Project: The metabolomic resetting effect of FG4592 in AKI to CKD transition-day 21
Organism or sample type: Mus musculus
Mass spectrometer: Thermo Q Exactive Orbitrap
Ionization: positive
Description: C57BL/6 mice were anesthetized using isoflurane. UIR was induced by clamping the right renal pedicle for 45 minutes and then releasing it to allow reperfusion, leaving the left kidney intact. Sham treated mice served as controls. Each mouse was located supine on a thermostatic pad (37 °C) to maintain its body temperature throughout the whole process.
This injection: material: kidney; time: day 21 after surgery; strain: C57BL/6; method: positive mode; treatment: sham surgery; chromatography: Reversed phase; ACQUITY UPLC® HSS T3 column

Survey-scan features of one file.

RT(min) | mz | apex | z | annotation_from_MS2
1.67 | 148.1 | 1.6e7 | - |
1.67 | 190.1 | 1.6e7 | 1 |
1.67 | 119.1 | 1.1e7 | - |
1.67 | 187.1 | 8.5e6 | 1 |
1.67 | 144.1 | 7.0e6 | - |
1.67 | 251.2 | 6.7e6 | - |
1.69 | 190.1 | 3.4e7 | 1 |
1.69 | 149.0 | 2.0e7 | - |
1.69 | 244.1 | 1.3e7 | - | C10H18N3O2S+
1.69 | 130.1 | 9.0e6 | - |
1.69 | 265.2 | 7.7e6 | 1 |
1.69 | 205.1 | 6.6e6 | - | C8H17N2O4+
1.69 | 187.1 | 5.8e6 | 1 |
1.71 | 174.1 | 2.6e7 | 1 |
1.71 | 324.1 | 1.5e7 | 1 |
1.71 | 288.2 | 1.1e7 | - |
1.71 | 275.2 | 7.3e6 | - |
1.71 | 277.2 | 5.6e6 | - |
1.73 | 158.1 | 2.8e8 | 1 |
1.73 | 145.1 | 8.5e7 | 1 |
1.73 | 459.2 | 8.1e7 | 1 |
1.73 | 146.1 | 6.2e7 | 1 |
1.73 | 186.1 | 4.3e7 | 1 |
1.73 | 155.1 | 2.7e7 | 1 | C7H11N2O2+
1.73 | 134.0 | 2.2e7 | 1 |
1.73 | 301.2 | 5.7e6 | 1 |
1.75 | 158.1 | 1.3e8 | 1 |
1.75 | 186.1 | 6.1e7 | 1 |
1.75 | 100.1 | 2.7e7 | 1 |
1.75 | 289.2 | 1.4e7 | 1 |
1.75 | 229.1 | 1.3e7 | 1 |
1.75 | 261.2 | 1.0e7 | 1 |
1.75 | 127.0 | 7.6e6 | 1 |
1.75 | 457.2 | 7.4e6 | 1 |
1.77 | 230.1 | 3.1e8 | 1 |
1.77 | 185.1 | 8.0e6 | 1 |
1.80 | 292.1 | 1.3e7 | 1 | C10H18N3O7+
1.80 | 158.1 | 1.1e7 | - |
1.80 | 145.1 | 7.9e6 | - |
1.82 | 279.2 | 2.3e7 | - |
1.82 | 269.0 | 2.0e7 | 1 | C7H13N2O5S2+
1.82 | 325.0 | 1.6e7 | 1 |
1.82 | 300.1 | 8.0e6 | 1 |
1.82 | 229.1 | 7.9e6 | 1 |
1.84 | 100.1 | 3.8e7 | 1 |
1.84 | 132.1 | 1.5e7 | 1 | C6H14NO2+
1.84 | 173.1 | 8.3e6 | - | C7H13N2O3+
1.87 | 118.1 | 3.4e7 | - |
1.87 | 149.0 | 2.6e7 | 1 |
1.89 | 279.2 | 2.4e7 | 1 |
1.92 | 100.1 | 3.6e7 | 1 |
1.92 | 170.1 | 2.4e7 | 1 |
1.94 | 203.1 | 3.4e7 | 1 | C9H19N2O3+
1.96 | 118.1 | 3.6e7 | - |
1.96 | 170.1 | 2.5e7 | 1 |
1.96 | 174.1 | 1.1e7 | 1 | C7H12NO4+
1.99 | 277.1 | 9.2e6 | - | .gamma.-Glutamyl-L-glutamic Acid, C10H16N2O7 [M+H]+
2.01 | 149.0 | 2.3e7 | - |
2.01 | 146.1 | 1.8e7 | 1 |
2.01 | 244.1 | 1.7e7 | - |
2.01 | 112.1 | 1.3e7 | 1 |
2.04 | 162.1 | 2.4e7 | 1 | C6H12NO4+
2.04 | 119.1 | 2.1e7 | 1 |
2.04 | 152.1 | 1.2e7 | - | C5H6N5O+
2.06 | 137.0 | 2.5e8 | 1 |
2.06 | 176.1 | 1.4e8 | 1 |
2.06 | 182.1 | 1.2e8 | 1 |
2.06 | 158.1 | 8.7e7 | 1 |
2.06 | 100.1 | 3.9e7 | - |
2.06 | 136.1 | 1.8e7 | 1 |
2.06 | 371.1 | 1.5e7 | - |
2.06 | 153.0 | 1.3e7 | 1 |
2.06 | 333.2 | 1.1e7 | 1 |
2.06 | 119.1 | 1.1e7 | 1 |
2.06 | 244.1 | 9.9e6 | 1 |
2.06 | 202.2 | 9.9e6 | 1 |
2.06 | 189.1 | 9.2e6 | - |
2.06 | 162.1 | 7.3e6 | 1 | C6H12NO4+
2.06 | 228.1 | 7.1e6 | 1 |
2.08 | 205.1 | 2.0e8 | 1 | C8H17N2O2S+
2.08 | 158.1 | 1.4e8 | 1 |
2.08 | 239.1 | 1.3e8 | - |
2.08 | 216.1 | 1.2e8 | 1 |
2.08 | 176.1 | 8.0e7 | 1 |
2.08 | 182.1 | 6.5e7 | 1 |
2.08 | 133.0 | 6.5e7 | 1 | C5H9O2S+
2.08 | 184.1 | 4.7e7 | 1 |
2.08 | 130.0 | 3.6e7 | 1 |
2.08 | 196.1 | 3.3e7 | 1 |
2.08 | 308.1 | 3.2e7 | 1 |
2.08 | 124.1 | 3.2e7 | 1 |
2.08 | 307.1 | 2.8e7 | - |
2.08 | 214.1 | 2.6e7 | 1 |
2.08 | 273.1 | 2.0e7 | - |
2.08 | 228.1 | 2.0e7 | 1 | C11H18NO4+
2.08 | 200.1 | 1.7e7 | 1 |
2.08 | 148.0 | 1.6e7 | - |
2.08 | 146.0 | 1.5e7 | - |
2.08 | 217.1 | 1.2e7 | 1 |
2.08 | 104.1 | 1.1e7 | 1 |
2.08 | 172.1 | 1.1e7 | 1 |
2.08 | 247.1 | 9.8e6 | - |
2.08 | 613.2 | 9.2e6 | 1 |
2.08 | 124.0 | 9.1e6 | 1 |
2.08 | 212.1 | 7.0e6 | 1 |
2.08 | 250.1 | 7.0e6 | 1 | C10H20NO6+
2.08 | 364.1 | 7.0e6 | 1 |
2.08 | 199.2 | 6.7e6 | - |
2.08 | 307.6 | 6.4e6 | - |
2.08 | 190.1 | 6.1e6 | 1 |
2.08 | 190.1 | 6.1e6 | 1 |
2.10 | 137.0 | 6.5e8 | 1 |
2.10 | 150.1 | 1.3e8 | 1 |
2.10 | 196.1 | 7.2e7 | 1 |
2.10 | 153.0 | 4.1e7 | 1 |
2.10 | 202.2 | 2.6e7 | 1 |
2.10 | 113.0 | 2.5e7 | 1 |
2.10 | 182.1 | 2.2e7 | 1 |
2.10 | 214.1 | 2.0e7 | 1 |
2.10 | 273.1 | 1.3e7 | - |
2.10 | 200.1 | 1.3e7 | 1 |
2.10 | 148.0 | 9.5e6 | - |
2.10 | 151.1 | 7.6e6 | - |
2.10 | 206.0 | 5.9e6 | - |
2.12 | 196.1 | 5.1e7 | 1 |
2.12 | 150.1 | 3.0e7 | 1 |
2.12 | 149.0 | 2.2e7 | 1 |
2.12 | 130.1 | 1.9e7 | 1 |
2.12 | 124.1 | 7.6e6 | 1 |
2.12 | 147.0 | 5.9e6 | - |
2.12 | 228.1 | 5.5e6 | - | C11H18NO4+
2.14 | 182.1 | 1.7e8 | 1 |
2.14 | 100.1 | 3.1e7 | - |
2.14 | 183.1 | 1.7e7 | - |
2.14 | 123.0 | 1.3e7 | - |
2.14 | 147.0 | 8.1e6 | 1 |
2.14 | 119.0 | 7.0e6 | 1 |
2.16 | 182.1 | 1.1e8 | 1 |
2.16 | 268.1 | 3.6e7 | 1 |
2.16 | 100.1 | 3.4e7 | 1 |
2.18 | 268.1 | 5.6e7 | 1 |
2.18 | 149.0 | 2.0e7 | - |
2.18 | 183.1 | 6.2e6 | - |
2.21 | 268.1 | 6.8e7 | 1 |
2.21 | 118.1 | 2.4e7 | 1 |
2.21 | 230.1 | 9.8e6 | 1 |
2.21 | 136.1 | 6.7e6 | - |
2.23 | 100.1 | 3.4e7 | 1 |
2.23 | 279.2 | 2.3e7 | - |
2.23 | 149.0 | 2.2e7 | - |
2.23 | 130.0 | 7.9e6 | 1 |
2.25 | 268.1 | 5.9e7 | 1 |
2.25 | 230.1 | 1.1e7 | 1 |
2.28 | 149.0 | 2.3e7 | - |
2.28 | 123.1 | 2.2e7 | - | C6H6N2O [M+H]+
2.28 | 118.1 | 2.1e7 | - |
2.28 | 137.0 | 7.6e6 | - |
2.30 | 268.1 | 4.8e7 | - |
2.30 | 100.1 | 3.7e7 | 1 |
2.40 | 118.1 | 1.9e7 | - |
2.42 | 100.1 | 3.6e7 | - |
2.42 | 279.2 | 2.5e7 | 1 |
2.42 | 216.1 | 5.6e6 | - | C10H18NO4+
2.47 | 216.1 | 1.8e7 | 1 | C10H18NO4+
2.47 | 132.1 | 8.3e6 | 1 |
2.50 | 150.1 | 1.3e7 | 1 | Methionine, C5H11NO2S [M+H]+
2.52 | 149.0 | 2.4e7 | - |
2.52 | 118.1 | 1.9e7 | - |
2.52 | 308.1 | 5.5e6 | 1 |
2.57 | 132.1 | 4.8e7 | 1 |
2.57 | 100.1 | 3.4e7 | - |
2.57 | 118.1 | 1.7e7 | - |
2.57 | 86.1 | 1.1e7 | 1 |
2.62 | 132.1 | 9.1e7 | 1 |
2.64 | 132.1 | 9.5e7 | 1 | C6H14NO2+
2.64 | 137.0 | 1.7e7 | 1 |
2.66 | 132.1 | 1.1e8 | 1 | C6H14NO2+
2.66 | 137.0 | 2.4e7 | 1 |
2.66 | 86.1 | 1.7e7 | 1 |
2.66 | 123.1 | 1.1e7 | - |
2.69 | 137.0 | 4.1e7 | 1 |
2.69 | 100.1 | 3.5e7 | 1 |
2.69 | 279.2 | 2.7e7 | - |
2.69 | 149.0 | 2.6e7 | 1 |
2.69 | 214.1 | 1.9e7 | 1 |
2.74 | 137.0 | 9.3e7 | 1 |
2.74 | 130.1 | 6.4e6 | - |
2.76 | 137.0 | 1.2e8 | 1 |
2.76 | 284.1 | 1.1e7 | - |
2.76 | 152.1 | 1.1e7 | 1 |
2.79 | 137.0 | 8.8e7 | 1 |
2.79 | 239.1 | 1.5e7 | 1 |
2.81 | 137.0 | 6.4e7 | 1 |
2.81 | 228.1 | 7.8e6 | 1 |
2.83 | 118.1 | 1.5e7 | 1 |
2.86 | 100.1 | 3.6e7 | 1 |
2.86 | 130.1 | 1.1e7 | 1 |
2.86 | 152.1 | 1.1e7 | 1 | C5H6N5O+
2.86 | 239.1 | 6.4e6 | - |
2.91 | 149.0 | 2.2e7 | - | C8H5O3+
2.91 | 130.1 | 1.8e7 | 1 |
2.93 | 130.0 | 2.2e7 | 1 |
2.96 | 130.0 | 2.1e7 | 1 |
2.96 | 287.2 | 7.2e6 | 1 |
3.01 | 137.0 | 7.4e7 | 1 |
3.01 | 198.1 | 5.3e6 | 1 | C11H20NO2+
3.03 | 100.1 | 3.1e7 | - |
3.05 | 132.1 | 3.7e7 | 1 | C6H14NO2+
3.05 | 269.1 | 1.7e7 | 1 |
3.08 | 149.0 | 2.3e7 | 1 |
3.08 | 86.1 | 1.3e7 | 1 | C5H12N+
3.08 | 130.1 | 7.5e6 | 1 |
3.10 | 100.1 | 3.5e7 | - |
3.12 | 132.1 | 1.1e8 | 1 | C6H14NO2+
3.12 | 279.2 | 2.7e7 | 1 |
3.12 | 149.0 | 2.4e7 | 1 |
3.20 | 132.1 | 1.3e8 | 1 |
3.20 | 153.0 | 1.9e7 | 1 |
3.20 | 130.1 | 6.7e6 | - |
3.25 | 153.0 | 1.7e7 | 1 |
3.25 | 130.0 | 6.2e6 | - |
3.27 | 132.1 | 1.0e8 | - |
3.27 | 153.0 | 8.3e6 | 1 |
3.30 | 279.2 | 2.5e7 | 1 |
3.32 | 100.1 | 3.2e7 | - |
3.32 | 149.0 | 2.2e7 | - |
3.35 | 118.1 | 1.1e7 | - |
3.37 | 279.2 | 2.3e7 | 1 |
3.37 | 130.1 | 5.8e6 | 1 |
3.42 | 118.1 | 1.2e7 | - |
3.44 | 100.1 | 3.4e7 | 1 |
3.44 | 149.0 | 2.3e7 | 1 |
3.47 | 113.0 | 5.4e6 | 1 |
3.49 | 132.1 | 3.2e7 | 1 |
3.52 | 100.1 | 3.3e7 | - |
3.54 | 149.0 | 2.2e7 | 1 |
3.54 | 182.1 | 6.8e6 | 1 |
3.57 | 307.1 | 1.1e7 | 1 |
3.57 | 182.1 | 1.0e7 | 1 |
3.59 | 182.1 | 1.5e7 | 1 |
3.64 | 149.0 | 2.3e7 | 1 |
3.64 | 130.0 | 6.2e6 | - |
3.67 | 136.1 | 9.1e6 | 1 |
3.67 | 165.1 | 8.1e6 | 1 |
3.67 | 196.1 | 7.4e6 | 1 |
3.69 | 132.1 | 6.8e7 | 1 |
3.69 | 182.1 | 2.5e7 | 1 |
3.72 | 149.0 | 2.2e7 | 1 |
3.72 | 86.1 | 1.1e7 | 1 |
3.74 | 132.1 | 7.0e7 | 1 |
3.74 | 279.2 | 2.4e7 | - |
3.77 | 149.0 | 2.2e7 | 1 |
3.77 | 130.0 | 5.5e6 | 1 |
3.84 | 132.1 | 4.9e7 | 1 | C6H14NO2+
3.87 | 118.1 | 9.9e6 | - |
3.89 | 132.1 | 4.5e7 | 1 | C6H14NO2+
3.89 | 100.1 | 3.2e7 | - |
3.89 | 279.2 | 2.4e7 | 1 |
3.89 | 149.0 | 2.4e7 | - |
3.96 | 132.1 | 6.2e7 | 1 |
3.99 | 132.1 | 7.7e7 | 1 |
3.99 | 217.2 | 3.6e7 | 1 |
4.04 | 132.1 | 1.1e8 | 1 |
4.04 | 217.2 | 5.3e7 | - |
4.04 | 130.0 | 6.0e6 | - |
4.06 | 86.1 | 1.5e7 | 1 |
4.09 | 132.1 | 1.3e8 | 1 |
4.09 | 217.2 | 6.9e7 | - |
4.14 | 132.1 | 3.9e7 | - |
4.16 | 217.2 | 8.3e7 | 1 |
4.19 | 149.0 | 2.2e7 | - |
4.21 | 100.1 | 3.5e7 | - |
4.21 | 118.1 | 6.8e6 | - |
4.24 | 217.2 | 9.2e7 | 1 | C10H21N2O3+
4.24 | 149.0 | 2.2e7 | 1 |
4.26 | 217.2 | 9.5e7 | - | C10H21N2O3+
4.26 | 279.2 | 2.4e7 | - |
4.26 | 130.1 | 5.6e6 | 1 |
4.31 | 217.2 | 9.8e7 | 1 | C10H21N2O3+
4.36 | 100.1 | 3.3e7 | - |
4.36 | 279.2 | 2.4e7 | - |
4.41 | 279.2 | 2.4e7 | - |
4.41 | 149.0 | 2.2e7 | - |
4.46 | 100.1 | 3.3e7 | 1 |
4.46 | 149.0 | 2.1e7 | - |
4.46 | 118.1 | 8.3e6 | 1 |
4.51 | 130.0 | 6.6e6 | - |
4.53 | 118.1 | 9.1e6 | 1 |
4.56 | 149.0 | 2.2e7 | 1 |
4.63 | 100.1 | 3.5e7 | 1 |
4.63 | 279.2 | 2.5e7 | - |
4.63 | 149.0 | 2.4e7 | 1 |
4.66 | 118.1 | 9.9e6 | 1 |
4.71 | 118.1 | 8.5e6 | 1 |
4.79 | 279.2 | 2.2e7 | - |
4.79 | 268.1 | 1.7e7 | 1 |
4.79 | 118.1 | 9.5e6 | 1 |
4.81 | 100.1 | 3.5e7 | - |
4.83 | 268.1 | 2.5e7 | 1 |
4.88 | 279.2 | 2.4e7 | - |
4.88 | 232.1 | 1.1e7 | 1 |
4.91 | 137.0 | 8.5e6 | - | C5H5N4O+
4.94 | 100.1 | 3.4e7 | - |
4.94 | 149.0 | 2.0e7 | - |
4.94 | 130.0 | 6.2e6 | 1 |
4.96 | 137.0 | 6.5e6 | - |
4.99 | 130.1 | 5.8e6 | - |
5.01 | 279.2 | 2.3e7 | - |
5.01 | 232.1 | 2.0e7 | - |
5.06 | 137.0 | 4.6e7 | 1 | C5H5N4O+
5.06 | 232.1 | 3.4e7 | - |
5.06 | 284.1 | 1.1e7 | - |
5.06 | 269.1 | 9.8e6 | - |
5.06 | 217.2 | 9.5e6 | - | C10H21N2O3+
5.08 | 284.1 | 2.6e7 | - |
5.08 | 234.1 | 1.6e7 | 1 |
5.08 | 138.0 | 5.6e6 | 1 |
5.08 | 130.1 | 5.6e6 | - |
5.11 | 137.0 | 1.1e8 | 1 |
5.11 | 232.1 | 4.9e7 | - |
5.11 | 152.1 | 1.3e7 | 1 |
5.11 | 537.2 | 9.6e6 | - |
5.11 | 118.1 | 6.4e6 | - |
5.11 | 138.1 | 6.2e6 | 1 |
5.13 | 137.0 | 3.9e7 | 1 |
5.13 | 100.1 | 3.3e7 | 1 |
5.13 | 130.0 | 6.2e6 | - |
5.16 | 217.2 | 1.9e7 | - | C10H21N2O3+
5.18 | 279.2 | 2.2e7 | 1 |
5.21 | 232.1 | 5.3e7 | 1 |
5.21 | 217.2 | 4.0e7 | 1 |
5.21 | 149.0 | 2.0e7 | 1 |
5.23 | 217.2 | 6.3e7 | 1 |
5.23 | 279.2 | 2.1e7 | 1 |
5.23 | 234.1 | 1.8e7 | 1 |
5.28 | 232.1 | 6.7e7 | - |
5.28 | 149.0 | 2.2e7 | 1 |
5.28 | 130.0 | 6.1e6 | - |
5.31 | 217.2 | 2.8e7 | 1 |
5.31 | 149.0 | 2.0e7 | 1 |
5.33 | 130.1 | 5.4e6 | - |
5.38 | 232.1 | 9.3e7 | 1 |
5.38 | 234.1 | 3.2e7 | 1 |
5.38 | 137.0 | 5.3e6 | 1 | C5H5N4O+
5.41 | 232.1 | 9.8e7 | 1 |
5.41 | 149.0 | 2.0e7 | 1 |
5.43 | 100.1 | 2.9e7 | 1 |
5.48 | 118.1 | 7.1e6 | 1 |
5.59 | 149.0 | 1.9e7 | 1 |
5.59 | 130.1 | 5.5e6 | - |
5.64 | 100.1 | 3.1e7 | - |
5.69 | 279.2 | 2.2e7 | 1 |
5.69 | 149.0 | 2.0e7 | 1 |
5.69 | 118.1 | 7.6e6 | - |
5.71 | 100.1 | 3.4e7 | 1 |
5.74 | 166.1 | 6.3e6 | - |
5.76 | 149.0 | 2.0e7 | 1 |
5.76 | 230.1 | 7.0e6 | - |
5.78 | 166.1 | 5.6e8 | 1 |
5.78 | 130.0 | 6.3e6 | - |
5.81 | 120.1 | 2.7e8 | 1 | C8H10N+
5.81 | 230.1 | 4.6e7 | 1 |
5.81 | 162.1 | 4.3e7 | 1 | C6H12NO4+
5.81 | 149.1 | 6.2e6 | 1 |
5.83 | 162.1 | 4.7e7 | 1 | C6H12NO4+
5.86 | 100.1 | 2.9e7 | - |
5.88 | 100.1 | 3.1e7 | - |
5.88 | 279.2 | 2.0e7 | - |
5.88 | 149.0 | 1.9e7 | 1 |
5.88 | 130.0 | 5.6e6 | - |
5.93 | 149.0 | 2.0e7 | - |
5.96 | 100.1 | 3.0e7 | - |
6.01 | 279.2 | 2.0e7 | 1 |
6.01 | 118.1 | 7.4e6 | - |
6.06 | 220.1 | 3.9e7 | 1 | pantothenic acid, C9H17NO5 [M+H]+
6.06 | 100.1 | 3.0e7 | - |
6.06 | 130.0 | 5.9e6 | 1 |
6.09 | 221.1 | 1.0e7 | - |
6.14 | 220.1 | 2.9e7 | 1 |
6.14 | 149.0 | 2.0e7 | - |
6.24 | 130.1 | 5.9e6 | - |
6.27 | 279.2 | 2.1e7 | 1 |
6.27 | 149.0 | 2.0e7 | 1 |
6.27 | 118.1 | 7.6e6 | - |
6.32 | 130.0 | 6.2e6 | - |
6.39 | 149.0 | 1.9e7 | - |
6.42 | 243.7 | 9.8e6 | - |
6.42 | 485.4 | 8.4e6 | - |
6.42 | 521.3 | 5.4e6 | - |
6.47 | 279.2 | 2.0e7 | - |
6.52 | 118.1 | 7.3e6 | - |
6.55 | 279.2 | 2.0e7 | - |
6.55 | 130.0 | 5.7e6 | - |
6.65 | 100.1 | 3.4e7 | - |
6.68 | 149.0 | 1.9e7 | - |
6.68 | 261.1 | 5.6e6 | - |
6.73 | 118.1 | 7.2e6 | - |
6.75 | 205.1 | 1.2e8 | 1 |
6.75 | 200.0 | 3.8e7 | - |
6.75 | 202.0 | 1.3e7 | 1 |
